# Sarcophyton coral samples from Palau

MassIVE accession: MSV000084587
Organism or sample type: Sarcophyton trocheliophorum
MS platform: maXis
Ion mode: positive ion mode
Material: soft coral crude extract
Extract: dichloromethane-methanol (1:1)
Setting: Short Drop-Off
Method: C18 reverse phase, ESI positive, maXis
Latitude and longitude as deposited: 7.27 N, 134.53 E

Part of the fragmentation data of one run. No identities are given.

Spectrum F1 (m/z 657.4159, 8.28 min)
* 339.1830;1000
* 340.1872;254
* 341.1973;440
* 355.1793;321
* 357.1940;304
* 516.5114;258
* 534.5214;227
* 655.4230;932
* 655.4470;979
* 657.4245;671

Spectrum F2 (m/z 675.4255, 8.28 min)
* 339.1814;518
* 341.2004;644
* 355.1784;1000
* 356.1833;379
* 357.1903;439
* 371.1757;362
* 529.5116;403
* 547.5249;556
* 673.4157;729
* 675.4214;889

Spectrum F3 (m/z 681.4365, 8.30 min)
* 313.1669;226
* 343.2130;322
* 355.1799;516
* 371.1755;621
* 649.4142;464
* 663.4250;1000
* 664.4316;463
* 678.4414;348
* 679.4260;440
* 681.4326;821

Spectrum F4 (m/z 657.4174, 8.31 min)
* 339.1837;626
* 340.1863;204
* 341.1975;310
* 355.1774;514
* 357.1944;266
* 371.1741;190
* 534.5176;235
* 654.5678;270
* 655.4170;1000
* 657.4195;588

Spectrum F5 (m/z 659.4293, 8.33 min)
* 339.1842;131
* 341.1986;108
* 355.1800;195
* 356.1832;90
* 357.1917;59
* 371.1740;56
* 534.5239;57
* 656.4197;98
* 657.4284;250
* 659.4285;1000

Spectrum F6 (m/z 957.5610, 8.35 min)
* 641.4228;6
* 679.3318;55
* 680.3305;18
* 681.3488;42
* 682.3476;19
* 683.3535;6
* 795.5075;14
* 796.5089;7
* 955.5394;5
* 957.5604;1000

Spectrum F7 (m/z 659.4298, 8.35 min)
* 339.1815;47
* 341.1983;47
* 343.2156;20
* 355.1796;50
* 356.1806;28
* 357.1962;33
* 534.5230;28
* 656.4204;47
* 657.4220;105
* 659.4289;1000

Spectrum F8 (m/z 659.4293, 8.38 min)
* 339.1804;63
* 341.1967;89
* 355.1779;89
* 357.1939;45
* 371.1717;51
* 516.5093;41
* 534.5211;62
* 656.4136;53
* 657.4206;171
* 659.4294;1000

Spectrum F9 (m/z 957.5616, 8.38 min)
* 147.0912;18
* 184.0503;22
* 341.1965;15
* 355.1780;22
* 643.4205;16
* 679.3383;32
* 680.3309;27
* 681.3456;21
* 682.3554;17
* 957.5606;1000

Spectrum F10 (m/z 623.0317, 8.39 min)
* 393.9628;149
* 413.9709;115
* 415.9651;96
* 455.9810;156
* 475.9904;188
* 477.9849;293
* 540.0045;882
* 541.0056;92
* 558.0151;266
* 623.0316;1000

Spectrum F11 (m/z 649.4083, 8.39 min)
* 163.0511;134
* 175.0873;134
* 232.1263;188
* 355.1787;1000
* 356.1828;218
* 371.1735;125
* 423.2439;228
* 522.5217;376
* 523.5232;123
* 649.4060;165

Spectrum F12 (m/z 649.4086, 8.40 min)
* 163.0516;143
* 175.0888;184
* 232.1267;339
* 355.1791;1000
* 356.1829;192
* 423.2472;198
* 522.5212;578
* 523.5234;181
* 647.4489;143
* 649.4095;210

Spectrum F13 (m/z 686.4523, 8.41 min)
* 337.1657;18
* 339.1837;30
* 341.1975;53
* 355.1769;28
* 357.1915;18
* 367.3113;24
* 683.4429;63
* 683.6010;25
* 684.4468;56
* 686.4525;1000

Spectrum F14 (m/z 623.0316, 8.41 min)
* 331.9422;98
* 393.9631;161
* 413.9702;120
* 415.9648;114
* 455.9845;147
* 475.9893;174
* 477.9863;351
* 540.0045;846
* 558.0152;284
* 623.0317;1000

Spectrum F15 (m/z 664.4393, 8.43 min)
* 325.2041;17
* 327.2170;16
* 343.2164;24
* 357.1946;21
* 359.2112;25
* 367.3107;18
* 373.1872;18
* 661.4456;102
* 662.4489;54
* 664.4383;1000

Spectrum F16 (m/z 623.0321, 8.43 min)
* 393.9640;181
* 413.9705;131
* 415.9670;101
* 455.9805;159
* 475.9904;169
* 477.9861;311
* 540.0037;832
* 558.0139;251
* 620.4094;114
* 623.0323;1000

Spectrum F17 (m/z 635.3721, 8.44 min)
* 321.1715;69
* 337.1673;1000
* 338.1727;275
* 339.1778;55
* 355.1771;81
* 356.1819;50
* 632.4118;66
* 632.4530;45
* 633.4203;98

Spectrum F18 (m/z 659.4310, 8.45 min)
* 310.1776;198
* 339.1825;461
* 341.1986;495
* 343.2133;343
* 355.1794;477
* 357.1934;305
* 371.1733;294
* 639.4212;225
* 657.4269;1000
* 659.4333;882

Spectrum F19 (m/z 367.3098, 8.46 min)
* 123.0133;99
* 145.0736;150
* 165.0322;95
* 171.0923;70
* 195.0431;79
* 237.0910;100
* 326.3364;71
* 365.1466;108
* 365.1834;99
* 367.3094;1000

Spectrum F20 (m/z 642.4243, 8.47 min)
* 339.1833;67
* 355.1788;98
* 357.1950;72
* 388.1964;86
* 498.4641;79
* 516.4738;157
* 517.4799;69
* 639.4073;112
* 640.4077;61
* 642.4244;1000

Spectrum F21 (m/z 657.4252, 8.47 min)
* 338.1737;363
* 339.1822;866
* 341.1985;723
* 343.2130;326
* 355.1785;610
* 371.1753;438
* 639.4229;738
* 654.5680;471
* 655.4016;586
* 657.4255;1000

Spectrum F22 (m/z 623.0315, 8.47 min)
* 337.1671;143
* 393.9628;112
* 455.9827;106
* 477.9845;200
* 540.0040;542
* 558.0140;190
* 620.4108;1000
* 620.9127;797
* 621.4146;326
* 623.0312;671

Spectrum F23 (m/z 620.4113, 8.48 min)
* 337.1682;61
* 393.9624;22
* 455.9825;25
* 475.9910;25
* 477.9834;54
* 540.0040;192
* 541.0062;26
* 558.0146;51
* 617.4167;35
* 620.4104;1000

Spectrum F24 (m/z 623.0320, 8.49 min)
* 337.1668;168
* 393.9633;82
* 475.9894;100
* 477.9848;191
* 540.0054;465
* 558.0150;146
* 620.4105;1000
* 620.9133;781
* 621.4132;293
* 623.0312;571

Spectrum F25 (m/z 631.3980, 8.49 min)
* 262.2372;282
* 355.1789;1000
* 356.1819;201
* 486.4636;423
* 487.4647;199
* 504.4718;363
* 505.4778;131
* 628.4356;119
* 629.4459;217
* 631.3995;265

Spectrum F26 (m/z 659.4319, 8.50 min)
* 339.1823;525
* 341.2008;572
* 343.2158;308
* 355.1784;415
* 357.1913;364
* 534.5225;196
* 656.4106;263
* 656.4437;230
* 657.4178;880
* 659.4373;1000

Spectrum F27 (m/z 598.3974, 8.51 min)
* 133.0601;11
* 144.0522;9
* 161.1088;7
* 166.0672;9
* 297.1757;7
* 315.1839;8
* 595.3895;8
* 595.4281;7
* 596.4905;26
* 598.3976;1000

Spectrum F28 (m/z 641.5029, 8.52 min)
* 260.2223;385
* 334.3001;229
* 338.1735;306
* 498.4634;758
* 499.4673;303
* 500.4763;193
* 516.4750;1000
* 517.4794;386
* 518.4895;296
* 639.4089;239

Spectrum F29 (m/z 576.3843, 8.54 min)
* 133.0587;9
* 144.0517;6
* 166.0674;9
* 177.0913;6
* 573.3864;6
* 576.3834;1000

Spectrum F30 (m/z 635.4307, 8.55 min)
* 177.0685;131
* 313.1673;94
* 321.1715;1000
* 322.1757;224
* 337.1672;272
* 338.1719;109
* 339.1839;139
* 355.1774;107
* 633.1526;176
* 635.4269;126

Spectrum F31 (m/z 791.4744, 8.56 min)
* 184.0521;1000
* 515.2645;40
* 517.2761;45
* 731.5040;92
* 733.5170;40
* 788.5797;58
* 791.4736;342

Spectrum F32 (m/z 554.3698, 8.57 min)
* 89.0260;9
* 133.0589;10
* 144.0511;8
* 177.0896;5
* 551.3700;5
* 551.6312;21
* 554.3697;1000

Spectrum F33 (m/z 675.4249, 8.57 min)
* 175.0864;96
* 232.1257;223
* 343.1766;103
* 355.1786;1000
* 356.1823;254
* 371.1737;107
* 449.2604;292
* 450.2643;103
* 657.4128;83
* 675.4243;280

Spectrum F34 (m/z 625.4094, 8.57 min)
* 309.2076;90
* 355.1792;102
* 477.9851;44
* 540.0038;123
* 622.0294;1000
* 623.0319;239
* 625.4184;50

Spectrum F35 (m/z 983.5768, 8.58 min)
* 335.2440;8
* 681.3491;65
* 682.3489;22
* 683.3583;7
* 705.3487;23
* 706.3500;16
* 821.5221;12
* 822.5255;6
* 981.6461;6
* 983.5771;1000

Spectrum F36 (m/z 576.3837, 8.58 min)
* 133.0578;52
* 147.0892;50
* 315.1849;49
* 515.3851;44
* 539.2881;61
* 573.3620;62
* 573.4166;132
* 574.3916;90
* 574.4482;105
* 576.3859;1000

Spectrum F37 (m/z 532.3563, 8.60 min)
* 133.0582;11
* 144.0521;6
* 166.0667;8
* 177.0913;8
* 188.0827;5
* 236.1818;5
* 275.1097;10
* 529.4168;9
* 530.4185;6
* 532.3560;1000

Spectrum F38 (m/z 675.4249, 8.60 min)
* 231.1187;105
* 232.1271;192
* 343.1772;114
* 355.1784;1000
* 356.1823;316
* 371.1737;114
* 449.2624;259
* 672.4550;777
* 673.4572;332
* 675.4285;201

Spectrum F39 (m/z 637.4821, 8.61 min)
* 145.0739;430
* 161.1084;569
* 321.1728;946
* 335.2481;632
* 337.1659;755
* 338.1760;450
* 355.1765;813
* 498.4651;716
* 516.4741;1000
* 635.4272;807

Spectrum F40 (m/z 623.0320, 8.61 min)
* 309.2071;644
* 310.2109;126
* 337.1669;138
* 355.1786;164
* 393.9645;194
* 475.9892;174
* 477.9861;318
* 540.0048;841
* 558.0159;267
* 623.0323;1000

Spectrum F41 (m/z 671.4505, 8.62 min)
* 355.1793;225
* 356.1819;56
* 373.1905;38
* 415.2026;77
* 416.2074;21
* 528.5119;20
* 546.5228;25
* 611.4285;142
* 612.4317;55
* 671.4506;1000

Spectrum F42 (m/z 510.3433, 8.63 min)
* 89.0251;7
* 104.0757;13
* 133.0559;11
* 223.0778;7
* 256.2469;11
* 507.3345;11
* 507.4443;18
* 508.3835;9
* 508.5801;24
* 510.3420;1000

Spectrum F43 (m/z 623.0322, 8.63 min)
* 355.1795;220
* 393.9635;175
* 413.9714;118
* 415.9683;104
* 455.9840;138
* 475.9895;135
* 477.9840;297
* 540.0035;837
* 558.0159;261
* 623.0319;1000

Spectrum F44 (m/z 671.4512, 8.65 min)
* 262.2388;49
* 355.1791;271
* 356.1825;55
* 373.1912;48
* 415.2014;55
* 528.5096;49
* 546.5215;63
* 611.4294;149
* 612.4307;49
* 671.4514;1000

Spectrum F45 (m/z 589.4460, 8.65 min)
* 171.0929;415
* 195.0961;493
* 197.0761;343
* 213.1089;1000
* 231.1212;662
* 279.1598;473
* 297.1733;861
* 315.1831;949
* 587.2284;387
* 587.5493;651

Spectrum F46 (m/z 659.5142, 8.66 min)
* 262.2380;731
* 263.2410;134
* 296.2456;183
* 355.1785;116
* 486.4621;77
* 516.4752;833
* 517.4781;314
* 534.4858;1000
* 535.4882;337
* 657.4293;200

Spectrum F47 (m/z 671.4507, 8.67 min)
* 262.2376;21
* 355.1789;183
* 356.1813;41
* 373.1912;31
* 415.2027;57
* 528.5104;24
* 546.5220;25
* 611.4276;145
* 612.4316;86
* 671.4506;1000

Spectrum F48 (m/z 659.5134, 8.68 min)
* 262.2382;684
* 263.2413;138
* 296.2462;145
* 355.1788;276
* 516.4749;777
* 517.4788;307
* 534.4856;1000
* 535.4891;330
* 536.4910;102
* 657.4301;283

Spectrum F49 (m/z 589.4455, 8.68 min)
* 169.0780;236
* 187.0902;204
* 195.0964;276
* 197.0758;271
* 213.1088;582
* 231.1211;407
* 279.1607;263
* 297.1726;568
* 315.1841;1000
* 333.1950;213

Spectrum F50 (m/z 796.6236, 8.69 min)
* 184.0521;1000
* 185.0555;57
* 517.2749;77
* 793.4900;326
* 794.4930;185
* 796.6249;72

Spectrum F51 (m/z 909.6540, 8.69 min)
* 104.0749;11
* 184.0513;8
* 280.2523;7
* 671.4468;8
* 703.4745;7
* 851.5533;15
* 906.7642;7
* 907.5899;12
* 907.7607;10
* 909.6550;1000

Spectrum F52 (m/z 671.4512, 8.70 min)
* 262.2375;45
* 355.1790;242
* 356.1827;45
* 415.2023;89
* 528.5099;71
* 546.5214;62
* 611.4303;181
* 612.4301;91
* 669.4315;44
* 671.4510;1000

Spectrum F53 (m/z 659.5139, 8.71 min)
* 262.2380;495
* 296.2457;112
* 355.1787;854
* 356.1826;186
* 369.1953;173
* 516.4745;600
* 517.4776;206
* 534.4853;647
* 535.4890;258
* 657.4335;1000

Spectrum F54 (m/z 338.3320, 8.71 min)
* 83.0510;701
* 95.0523;546
* 97.0687;953
* 107.0548;556
* 114.0619;553
* 121.0725;657
* 135.0896;1000
* 149.1071;862
* 321.3031;501
* 338.3307;742

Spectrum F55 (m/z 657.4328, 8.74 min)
* 262.2384;497
* 355.1794;196
* 369.1970;171
* 516.4751;583
* 517.4792;182
* 534.4862;691
* 535.4911;156
* 639.4241;425
* 640.4275;202
* 657.4326;1000

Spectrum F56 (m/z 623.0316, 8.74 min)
* 309.2071;91
* 337.1690;105
* 393.9653;146
* 413.9701;129
* 455.9808;181
* 475.9891;150
* 477.9868;261
* 540.0041;756
* 558.0147;251
* 623.0322;1000

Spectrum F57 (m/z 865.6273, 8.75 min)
* 184.0521;317
* 339.1868;97
* 515.2427;64
* 685.6135;159
* 794.4911;52
* 861.6212;53
* 862.5729;64
* 862.6230;71
* 863.5841;69
* 865.6264;1000

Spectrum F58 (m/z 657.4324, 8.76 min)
* 262.2383;341
* 355.1787;159
* 369.1953;174
* 516.4744;417
* 517.4790;98
* 534.4866;527
* 535.4903;104
* 654.5692;97
* 655.4028;132
* 657.4333;1000

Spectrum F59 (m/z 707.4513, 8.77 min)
* 313.1645;118
* 371.1738;96
* 448.2429;192
* 675.4246;152
* 689.4424;968
* 690.4413;462
* 691.4533;129
* 704.4872;129
* 705.4775;140
* 707.4537;1000

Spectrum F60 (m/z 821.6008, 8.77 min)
* 146.9574;333
* 184.0524;917
* 635.5389;240
* 636.5436;177
* 759.5347;1000
* 760.5341;603
* 761.5432;179
* 818.6094;582
* 819.6116;538
* 821.6001;818

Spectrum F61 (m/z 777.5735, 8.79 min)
* 104.0749;66
* 132.0735;38
* 163.9842;42
* 184.0518;806
* 185.0551;70
* 733.5190;49
* 774.5904;267
* 775.5934;141
* 777.5746;1000

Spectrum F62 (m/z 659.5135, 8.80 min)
* 262.2383;641
* 263.2407;150
* 296.2456;171
* 341.1982;157
* 355.1801;241
* 516.4749;708
* 517.4787;301
* 534.4861;1000
* 535.4912;390
* 657.4274;413

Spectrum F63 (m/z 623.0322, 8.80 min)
* 297.1928;111
* 331.9434;97
* 393.9636;154
* 413.9691;121
* 455.9838;141
* 475.9884;123
* 477.9853;333
* 540.0044;879
* 558.0140;251
* 623.0325;1000

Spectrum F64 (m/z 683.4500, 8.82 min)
* 301.1658;27
* 369.1947;196
* 370.1983;42
* 371.1759;33
* 387.2093;27
* 429.2184;107
* 623.4279;67
* 663.4203;33
* 681.4327;156
* 683.4506;1000

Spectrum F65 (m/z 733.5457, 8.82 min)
* 97.0682;38
* 184.0518;302
* 361.2672;67
* 369.1956;206
* 370.1972;41
* 429.2203;86
* 673.4475;36
* 674.4489;35
* 731.4485;80
* 733.5464;1000

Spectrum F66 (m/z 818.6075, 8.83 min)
* 86.0628;71
* 146.9568;273
* 184.0511;372
* 613.5514;126
* 635.5387;242
* 636.5413;141
* 759.5317;1000
* 760.5361;490
* 761.5402;99
* 818.6074;636

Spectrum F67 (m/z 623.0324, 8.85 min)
* 297.1941;110
* 393.9638;159
* 413.9691;76
* 455.9827;145
* 475.9919;165
* 477.9847;312
* 540.0035;835
* 541.0078;96
* 558.0125;239
* 623.0325;1000

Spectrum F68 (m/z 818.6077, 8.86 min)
* 146.9557;294
* 184.0524;254
* 613.5569;163
* 614.5587;84
* 635.5370;299
* 636.5400;124
* 759.5327;1000
* 760.5351;532
* 761.5389;143
* 818.6058;769

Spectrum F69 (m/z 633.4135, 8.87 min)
* 133.0750;53
* 355.1792;1000
* 356.1803;237
* 630.4619;50
* 631.4609;71
* 633.4121;106

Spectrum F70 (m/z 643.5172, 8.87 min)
* 262.2386;634
* 263.2412;134
* 280.2501;261
* 500.4795;952
* 501.4826;430
* 502.4885;105
* 518.4904;1000
* 519.4932;432
* 520.5041;136
* 641.4239;114

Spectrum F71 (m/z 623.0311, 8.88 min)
* 331.9433;93
* 393.9633;142
* 413.9703;107
* 415.9667;96
* 455.9828;147
* 475.9903;132
* 477.9853;290
* 540.0027;738
* 558.0157;227
* 623.0309;1000

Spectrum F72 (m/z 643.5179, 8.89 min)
* 262.2382;656
* 263.2415;131
* 280.2504;242
* 281.2535;53
* 500.4795;990
* 501.4831;373
* 502.4871;87
* 518.4904;1000
* 519.4938;392
* 520.4992;80

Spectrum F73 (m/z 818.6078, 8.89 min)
* 146.9566;261
* 184.0530;232
* 517.2761;183
* 613.5562;132
* 635.5361;283
* 636.5392;157
* 759.5328;1000
* 760.5353;481
* 761.5422;118
* 818.6075;676

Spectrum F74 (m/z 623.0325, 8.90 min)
* 262.2384;111
* 393.9635;155
* 413.9695;112
* 415.9702;106
* 455.9821;147
* 475.9916;165
* 477.9857;304
* 540.0042;802
* 558.0146;258
* 623.0324;1000

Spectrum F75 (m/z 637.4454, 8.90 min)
* 173.1108;146
* 262.2370;305
* 280.2475;138
* 333.2358;205
* 339.1858;217
* 355.1798;481
* 500.4810;382
* 518.4883;256
* 635.4604;237
* 637.4456;1000

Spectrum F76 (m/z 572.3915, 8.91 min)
* 175.0916;78
* 202.1027;91
* 248.1120;263
* 266.1243;194
* 400.2353;81
* 460.2610;209
* 461.2649;73
* 512.3652;179
* 569.4082;82
* 572.3918;1000

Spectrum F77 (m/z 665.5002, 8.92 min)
* 129.9753;147
* 147.9882;968
* 329.1023;125
* 357.0996;113
* 538.5169;190
* 540.4722;865
* 541.4758;367
* 558.4849;926
* 559.4882;422
* 665.5012;1000

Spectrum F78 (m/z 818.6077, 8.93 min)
* 146.9563;317
* 184.0527;293
* 613.5547;162
* 635.5385;336
* 636.5394;149
* 759.5333;1000
* 760.5370;500
* 761.5417;172
* 816.5986;148
* 818.6077;749

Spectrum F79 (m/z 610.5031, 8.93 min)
* 84.9946;102
* 95.0530;44
* 109.0713;61
* 144.0759;63
* 151.1238;126
* 175.1270;68
* 193.1376;55
* 295.1776;191
* 608.6729;48
* 610.5033;1000

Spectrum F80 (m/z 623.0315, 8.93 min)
* 262.2379;364
* 393.9641;169
* 415.9659;101
* 455.9843;135
* 475.9898;203
* 477.9855;273
* 500.4786;130
* 540.0043;855
* 558.0150;258
* 623.0314;1000

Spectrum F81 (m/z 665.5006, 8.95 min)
* 129.9756;155
* 147.9880;967
* 357.0980;80
* 389.1268;74
* 538.5171;137
* 540.4730;923
* 541.4774;331
* 558.4832;1000
* 559.4877;370
* 665.4998;981

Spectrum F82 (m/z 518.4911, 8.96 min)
* 95.0527;64
* 119.0555;98
* 262.2395;234
* 280.2493;508
* 281.2550;112
* 334.2953;70
* 500.4795;1000
* 501.4843;527
* 502.4866;81
* 518.4897;491

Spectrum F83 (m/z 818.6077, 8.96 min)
* 146.9559;285
* 184.0522;219
* 613.5558;136
* 635.5380;273
* 636.5410;125
* 759.5344;1000
* 760.5380;495
* 761.5379;110
* 816.6008;249
* 818.6082;730

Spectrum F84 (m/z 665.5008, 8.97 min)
* 129.9752;178
* 147.9881;917
* 538.5184;138
* 540.4728;812
* 541.4753;344
* 542.4807;65
* 558.4846;1000
* 559.4877;391
* 560.4898;86
* 665.5004;948

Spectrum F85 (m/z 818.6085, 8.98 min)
* 146.9561;307
* 184.0518;256
* 613.5560;136
* 635.5388;274
* 636.5430;127
* 759.5343;1000
* 760.5358;535
* 761.5430;137
* 816.5979;250
* 818.6078;685

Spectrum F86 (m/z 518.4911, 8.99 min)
* 95.0521;66
* 97.0695;65
* 262.2384;267
* 263.2437;76
* 280.2499;471
* 281.2530;117
* 334.3018;80
* 500.4796;1000
* 501.4818;310
* 518.4920;411

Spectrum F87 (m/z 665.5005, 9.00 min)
* 129.9755;182
* 147.9885;885
* 538.5170;151
* 540.4727;899
* 541.4761;359
* 542.4801;71
* 558.4854;956
* 559.4882;393
* 560.4893;63
* 665.5006;1000

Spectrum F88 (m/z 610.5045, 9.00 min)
* 84.9947;152
* 95.0530;89
* 151.1233;90
* 193.1387;93
* 295.1775;296
* 355.1788;261
* 371.1724;163
* 607.3950;265
* 608.4014;189
* 610.5030;1000

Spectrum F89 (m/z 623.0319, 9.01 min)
* 262.2379;277
* 393.9621;137
* 413.9704;111
* 455.9821;147
* 475.9905;158
* 477.9850;349
* 540.0040;826
* 541.0063;104
* 558.0151;247
* 623.0318;1000

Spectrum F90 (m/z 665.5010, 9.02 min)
* 129.9754;185
* 147.9882;998
* 538.5176;160
* 540.4726;838
* 541.4766;331
* 542.4807;81
* 558.4842;910
* 559.4879;353
* 560.4916;64
* 665.4993;1000

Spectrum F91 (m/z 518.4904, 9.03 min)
* 95.0530;87
* 97.0686;81
* 262.2355;357
* 263.2381;78
* 280.2499;491
* 281.2542;125
* 334.3011;102
* 500.4799;1000
* 501.4800;394
* 518.4892;355

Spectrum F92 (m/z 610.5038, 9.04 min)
* 295.1777;70
* 355.1787;1000
* 356.1823;216
* 357.1870;42
* 610.5034;280

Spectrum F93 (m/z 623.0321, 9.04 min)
* 262.2382;224
* 331.9429;95
* 393.9624;168
* 413.9688;110
* 455.9821;163
* 475.9885;178
* 477.9860;298
* 540.0037;807
* 558.0166;268
* 623.0320;1000

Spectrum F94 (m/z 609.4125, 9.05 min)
* 355.1788;1000
* 356.1821;244
* 609.4100;70

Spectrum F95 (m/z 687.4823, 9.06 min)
* 368.2484;101
* 371.2108;143
* 431.2354;96
* 432.2471;197
* 433.2530;53
* 625.4401;36
* 627.4595;189
* 628.4647;72
* 685.4620;69
* 687.4821;1000

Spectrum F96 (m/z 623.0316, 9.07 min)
* 262.2363;119
* 393.9627;141
* 413.9724;99
* 455.9822;148
* 475.9895;158
* 477.9851;305
* 540.0024;713
* 541.0061;109
* 558.0177;250
* 623.0321;1000

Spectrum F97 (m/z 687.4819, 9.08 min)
* 368.2466;75
* 371.2113;137
* 431.2350;136
* 432.2464;254
* 433.2507;47
* 625.4428;36
* 627.4609;136
* 628.4650;69
* 685.4587;60
* 687.4830;1000

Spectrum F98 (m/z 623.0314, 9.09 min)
* 262.2380;109
* 393.9634;176
* 415.9648;92
* 455.9820;135
* 475.9905;171
* 477.9853;277
* 540.0037;735
* 541.0038;95
* 558.0197;263
* 623.0317;1000

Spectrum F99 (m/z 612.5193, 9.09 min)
* 84.9943;177
* 144.0767;58
* 195.1549;70
* 295.1772;83
* 297.1930;241
* 355.1780;124
* 609.4138;88
* 610.4175;60
* 610.5046;364
* 612.5192;1000

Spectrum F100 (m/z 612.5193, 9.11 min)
* 84.9938;214
* 144.0764;46
* 177.1408;68
* 195.1539;83
* 257.2319;52
* 297.1931;223
* 298.1959;52
* 355.1788;85
* 610.5038;255
* 612.5191;1000
